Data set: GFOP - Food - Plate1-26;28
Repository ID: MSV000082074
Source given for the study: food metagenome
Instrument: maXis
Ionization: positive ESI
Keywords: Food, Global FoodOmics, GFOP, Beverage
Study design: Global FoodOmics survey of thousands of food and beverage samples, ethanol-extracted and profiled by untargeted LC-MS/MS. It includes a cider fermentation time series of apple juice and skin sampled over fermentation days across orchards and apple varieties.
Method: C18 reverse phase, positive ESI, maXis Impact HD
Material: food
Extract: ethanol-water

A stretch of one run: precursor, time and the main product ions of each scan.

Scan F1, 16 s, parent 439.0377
96.922(22) 98.919(9) 185.043(17) 203.053(45) 204.059(5) 365.105(100)
366.109(15) 381.081(16) 382.086(4)

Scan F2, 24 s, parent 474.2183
86.096(38) 127.039(4) 132.102(100) 133.106(11) 275.108(5)

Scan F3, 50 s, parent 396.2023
70.065(58) 71.069(4) 107.047(6) 218.159(4) 219.019(2) 234.146(4)
236.163(2) 396.202(100)

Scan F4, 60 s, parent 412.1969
70.065(53) 71.069(5) 250.144(48) 251.145(10) 412.197(100)

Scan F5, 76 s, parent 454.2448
84.081(7) 107.051(5) 128.106(100) 129.111(12) 246.144(7) 290.160(4)
434.212(4) 452.222(15) 454.241(32)

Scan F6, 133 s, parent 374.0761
124.988(3) 135.044(28) 143.003(4) 145.027(13) 161.012(4) 163.039(100)
164.042(8) 179.031(3) 185.016(3) 187.031(4) 207.017(3) 215.054(6)
231.019(3) 249.026(7) 255.016(6) 273.030(15) 291.039(3) 359.066(4)

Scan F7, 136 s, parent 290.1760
84.079(4) 100.077(6) 107.049(100) 108.052(7) 111.081(11) 121.069(3)
122.096(3) 135.044(3) 140.109(7) 163.041(6) 199.109(4) 217.125(8)
228.138(6) 246.150(46) 247.151(10) 272.165(9) 290.176(44)

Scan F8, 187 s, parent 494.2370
140.067(4) 317.085(3) 332.186(83) 333.191(20) 334.200(3) 474.217(11)
475.214(4) 492.218(12) 494.238(100)

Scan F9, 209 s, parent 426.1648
145.101(20) 163.114(27) 167.104(21) 169.087(100) 191.108(32) 227.128(26)
257.048(15) 259.085(13) 265.101(23) 367.168(30)

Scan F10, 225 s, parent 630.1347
85.028(11) 177.009(9) 203.022(11) 219.019(17) 237.028(8) 290.174(9)
303.050(100) 304.055(20) 324.024(8) 325.031(16) 331.102(61) 332.103(9)
334.063(31) 377.018(23) 395.028(24) 419.035(15) 476.079(14) 503.057(14)

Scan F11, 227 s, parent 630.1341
177.008(8) 219.019(16) 290.173(10) 303.050(75) 304.058(16) 324.020(13)
325.035(23) 331.100(100) 332.102(10) 334.064(24) 365.081(9) 377.017(11)
395.030(31) 419.028(9) 468.223(9) 476.579(14) 485.044(10) 503.048(19)

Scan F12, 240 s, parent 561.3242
203.053(5) 241.144(3) 271.070(2) 325.197(3) 343.174(13) 344.176(2)
359.168(3) 373.182(3) 379.248(6) 380.255(1) 381.263(11) 382.259(2)
403.197(6) 404.194(3) 558.295(4) 559.226(2) 559.310(56) 561.325(100)

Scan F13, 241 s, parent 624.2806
136.112(5) 393.971(2) 434.218(4) 455.988(2) 475.992(2) 477.989(4)
540.006(10) 558.017(4) 622.029(93) 624.281(100)

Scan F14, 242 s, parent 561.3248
203.049(2) 241.138(2) 265.140(1) 271.061(5) 289.148(2) 343.174(9)
344.179(2) 373.180(3) 379.242(4) 380.249(2) 381.263(5) 403.194(10)
404.200(1) 541.294(2) 558.297(2) 559.227(3) 559.309(53) 561.325(100)

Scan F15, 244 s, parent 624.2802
70.066(2) 136.112(7) 393.970(2) 434.218(5) 455.986(2) 475.994(2)
477.989(4) 540.006(11) 558.017(3) 622.028(99) 624.280(100)

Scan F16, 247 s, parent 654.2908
136.112(4) 207.065(4) 271.060(2) 285.126(2) 301.123(2) 337.105(14)
338.107(3) 434.220(3) 452.238(3) 652.278(4) 654.292(100)

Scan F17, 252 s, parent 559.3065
207.060(5) 247.073(8) 256.080(5) 275.129(8) 401.183(11) 557.292(65)
559.307(100)

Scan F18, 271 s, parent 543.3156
127.038(3) 185.040(3) 203.052(5) 307.191(3) 363.249(12) 364.248(4)
365.264(3) 385.189(6) 541.295(12) 543.316(100)

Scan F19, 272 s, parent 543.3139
363.250(8) 485.260(5) 486.273(3) 541.295(16) 543.311(100)

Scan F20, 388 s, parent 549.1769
117.033(4) 131.050(4) 145.028(24) 146.037(4) 147.044(15) 149.060(12)
177.054(100) 178.058(18) 323.092(3)

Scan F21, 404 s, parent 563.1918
131.050(9) 133.063(11) 145.028(8) 146.034(4) 149.061(22) 161.061(36)
177.055(100) 178.060(9) 191.071(8) 192.076(5) 193.086(13) 207.067(6)
215.073(5) 337.108(18) 338.109(4) 473.194(3)

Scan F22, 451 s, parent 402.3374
288.270(21) 289.271(4) 316.296(4) 337.219(4) 402.337(100)

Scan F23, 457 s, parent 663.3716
184.072(16) 385.148(14) 519.289(10) 622.031(12) 663.371(100)

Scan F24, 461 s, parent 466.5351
127.016(5) 463.302(27) 464.309(20) 466.538(100)

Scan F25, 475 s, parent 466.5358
339.288(13) 466.536(100)

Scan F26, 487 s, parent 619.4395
125.991(1) 287.949(1) 290.923(1) 311.949(1) 331.951(3) 351.960(3)
353.955(2) 393.971(6) 413.979(4) 415.971(6) 455.988(6) 457.985(2)
475.991(7) 477.990(14) 540.005(36) 541.007(3) 558.014(11) 619.440(100)

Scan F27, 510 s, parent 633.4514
631.341(4) 633.454(100)

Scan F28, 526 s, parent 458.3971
344.332(17) 345.337(5) 458.399(100)

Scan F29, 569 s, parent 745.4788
148.997(100) 184.073(30) 195.003(27) 467.256(10) 571.471(31) 572.477(14)
573.486(14) 575.503(49) 576.508(22) 597.488(22) 598.491(14) 601.518(15)
603.534(38) 604.539(16) 619.468(65) 620.475(30) 621.481(10) 745.478(84)

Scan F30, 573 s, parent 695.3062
263.235(12) 517.226(36) 518.230(18) 563.266(95) 564.270(40) 573.487(12)
575.503(24) 589.244(15) 590.247(13) 597.492(12) 599.503(47) 600.504(18)
607.254(77) 608.256(29) 621.269(23) 649.267(100) 650.267(46) 695.309(67)

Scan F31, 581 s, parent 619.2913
393.971(5) 415.976(4) 455.986(5) 460.224(5) 461.233(7) 475.995(6)
477.989(11) 533.257(5) 540.006(31) 558.018(12) 561.286(100) 562.290(34)
563.291(6) 575.266(4) 589.281(4) 593.277(15) 594.277(5) 619.291(6)

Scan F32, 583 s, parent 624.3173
460.226(2) 461.233(3) 533.256(2) 561.287(29) 562.290(13) 563.294(3)
593.278(5) 621.309(100) 622.025(2) 622.312(63)

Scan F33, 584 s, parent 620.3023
447.219(2) 459.219(4) 460.226(6) 461.233(7) 462.239(2) 473.235(3)
487.250(2) 505.226(3) 515.245(2) 533.256(6) 561.288(100) 562.290(33)
563.294(5) 575.267(4) 589.282(4) 592.269(3) 593.279(15) 594.282(5)

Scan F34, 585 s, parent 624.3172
461.234(2) 561.287(23) 562.290(10) 563.294(2) 593.277(3) 621.308(100)
622.028(9) 622.311(50)

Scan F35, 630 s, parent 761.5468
95.086(3) 109.101(3) 123.115(3) 155.008(2) 183.041(8) 184.073(19)
239.238(8) 261.221(3) 263.236(3) 313.274(6) 337.273(2) 421.271(2)
573.488(69) 574.491(31) 575.504(100) 576.506(34) 577.513(8)

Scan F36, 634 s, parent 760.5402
95.085(4) 109.100(3) 121.101(3) 123.117(4) 183.041(10) 184.074(20)
239.237(8) 261.223(3) 263.238(3) 313.273(9) 335.260(3) 337.170(2)
337.274(3) 573.488(98) 574.491(37) 575.503(100) 576.507(43) 577.512(9)

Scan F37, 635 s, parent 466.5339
420.383(10) 421.392(5) 464.526(6) 466.536(100)

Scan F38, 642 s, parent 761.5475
95.085(3) 123.117(4) 135.117(2) 183.042(8) 184.073(10) 239.238(7)
261.221(2) 263.237(5) 313.273(6) 335.258(3) 337.271(2) 421.271(2)
573.488(68) 574.491(33) 575.503(100) 576.508(37) 577.512(9) 578.518(2)

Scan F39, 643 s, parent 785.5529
123.116(3) 183.041(6) 184.074(8) 263.236(10) 337.273(8) 573.489(8)
574.492(4) 575.504(11) 576.507(4) 597.491(4) 599.504(100) 600.507(36)
601.514(22) 602.523(7) 603.532(12) 604.540(3) 659.597(10) 660.600(7)

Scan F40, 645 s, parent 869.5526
166.096(3) 519.239(2) 533.255(36) 534.258(9) 535.259(2) 592.269(35)
593.275(92) 594.278(31) 595.282(6) 600.503(2) 869.558(100)

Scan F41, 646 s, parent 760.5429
95.085(3) 109.102(3) 121.101(2) 123.115(2) 135.117(2) 155.010(2)
183.042(9) 184.074(12) 239.237(9) 261.221(3) 263.236(4) 313.274(7)
337.275(3) 573.488(85) 574.491(31) 575.503(100) 576.507(41) 577.514(8)

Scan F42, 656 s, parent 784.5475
95.085(4) 123.117(5) 149.134(4) 183.043(12) 184.075(14) 263.237(12)
337.165(6) 337.276(9) 573.487(12) 575.501(16) 576.502(5) 599.503(100)
600.507(44) 601.517(25) 602.525(6) 603.534(9) 659.596(15) 660.597(6)

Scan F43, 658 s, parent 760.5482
109.101(3) 123.117(5) 135.118(3) 183.040(9) 184.073(12) 239.238(7)
261.221(3) 263.238(5) 313.274(9) 337.167(5) 337.277(4) 339.160(3)
421.269(5) 573.487(89) 574.490(36) 575.504(100) 576.507(44) 577.511(10)

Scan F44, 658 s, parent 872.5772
87.044(2) 157.124(4) 417.250(3) 475.287(2) 533.256(14) 533.329(5)
534.260(3) 591.376(2) 592.271(19) 593.276(40) 594.280(15) 595.279(4)
599.498(3) 649.413(4) 707.462(4) 869.546(4) 870.576(7) 872.577(100)

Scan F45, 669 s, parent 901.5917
87.042(3) 200.117(3) 203.130(3) 233.172(2) 258.171(2) 319.213(3)
417.243(3) 475.287(6) 533.329(5) 591.373(4) 649.415(4) 707.450(6)
765.504(3) 824.542(2) 878.623(2) 899.115(7) 899.605(5) 901.596(100)

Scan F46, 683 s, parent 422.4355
155.008(4) 170.152(9) 180.993(5) 184.073(6) 198.188(4) 422.437(100)

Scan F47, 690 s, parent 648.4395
157.104(4) 337.106(10) 505.331(5) 645.583(4) 648.440(100)

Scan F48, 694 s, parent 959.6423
117.092(3) 475.283(4) 591.365(3) 649.414(4) 707.457(4) 765.505(3)
824.539(4) 957.175(3) 959.641(100)

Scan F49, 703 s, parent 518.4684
122.071(7) 270.313(9) 515.469(4) 516.473(4) 518.468(100)

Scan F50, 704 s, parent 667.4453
475.285(5) 651.435(8) 651.784(4) 667.446(100)

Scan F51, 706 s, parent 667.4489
186.125(4) 467.809(3) 525.349(4) 539.347(4) 621.415(3) 651.764(4)
652.111(3) 667.448(100)

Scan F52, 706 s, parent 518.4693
122.071(10) 140.079(8) 270.315(11) 515.471(4) 516.472(8) 518.468(100)

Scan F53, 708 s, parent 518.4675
122.070(17) 140.079(5) 148.977(4) 268.303(4) 270.310(7) 415.200(4)
515.363(8) 515.464(8) 518.467(100)

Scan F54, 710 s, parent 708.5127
148.994(3) 439.202(16) 440.212(4) 495.266(78) 496.272(27) 497.274(3)
551.327(99) 552.335(41) 553.332(9) 607.391(100) 608.395(36) 609.402(12)
663.453(80) 664.385(4) 664.459(47) 665.460(10) 687.484(3) 708.514(3)

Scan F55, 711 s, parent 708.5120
439.202(11) 440.205(4) 495.267(65) 496.268(23) 497.272(4) 551.327(85)
552.331(31) 553.334(4) 607.391(100) 608.396(44) 609.397(8) 610.411(2)
663.454(81) 664.455(51) 665.467(8)

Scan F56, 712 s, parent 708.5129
383.146(3) 439.204(11) 440.202(5) 495.266(82) 496.270(20) 497.272(5)
551.330(100) 552.335(39) 553.337(5) 607.392(96) 608.395(39) 609.404(8)
663.346(3) 663.454(72) 664.456(46) 665.457(9) 705.794(3) 708.511(4)

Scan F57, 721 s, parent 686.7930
438.793(5) 447.307(4) 561.486(4) 670.781(5) 671.120(4) 686.793(100)

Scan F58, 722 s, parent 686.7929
409.263(4) 456.421(5) 539.354(5) 563.369(4) 686.797(100)

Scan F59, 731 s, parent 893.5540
539.242(100) 540.245(36) 541.245(8) 583.234(4) 614.252(4) 615.257(28)
616.258(10) 617.268(3) 893.555(33)

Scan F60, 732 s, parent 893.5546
539.242(100) 540.246(41) 541.250(8) 583.229(6) 614.251(4) 615.257(32)
616.263(13) 617.263(3) 893.556(45)

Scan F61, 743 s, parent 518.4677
81.043(5) 122.069(13) 270.317(8) 515.470(5) 518.466(100)

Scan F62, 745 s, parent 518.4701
81.044(11) 122.071(24) 140.079(4) 270.314(12) 516.357(9) 518.469(100)

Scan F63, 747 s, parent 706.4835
148.997(26) 561.489(9) 577.517(10) 583.469(19) 584.477(6) 706.483(100)

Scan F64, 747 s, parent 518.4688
81.046(4) 122.072(16) 140.080(7) 270.316(13) 515.336(4) 516.392(4)
518.468(100)

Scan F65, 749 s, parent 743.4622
148.996(54) 170.983(5) 195.004(6) 301.211(11) 465.240(13) 467.248(11)
487.220(10) 489.231(6) 573.490(7) 575.508(7) 599.505(23) 600.510(10)
617.455(8) 618.464(6) 619.472(8) 621.484(41) 622.488(10) 743.458(100)

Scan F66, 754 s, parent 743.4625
148.998(62) 170.979(9) 195.001(9) 301.210(8) 465.235(15) 467.252(11)
573.492(8) 575.503(7) 595.473(10) 597.483(6) 599.504(19) 600.505(7)
617.457(19) 618.462(7) 619.472(8) 621.486(33) 622.490(10) 743.460(100)

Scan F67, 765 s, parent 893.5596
539.242(100) 540.247(31) 541.246(6) 583.222(4) 584.229(3) 615.258(51)
616.266(19) 617.264(4) 890.551(2) 893.556(66)

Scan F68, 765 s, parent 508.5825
506.540(5) 508.581(100)
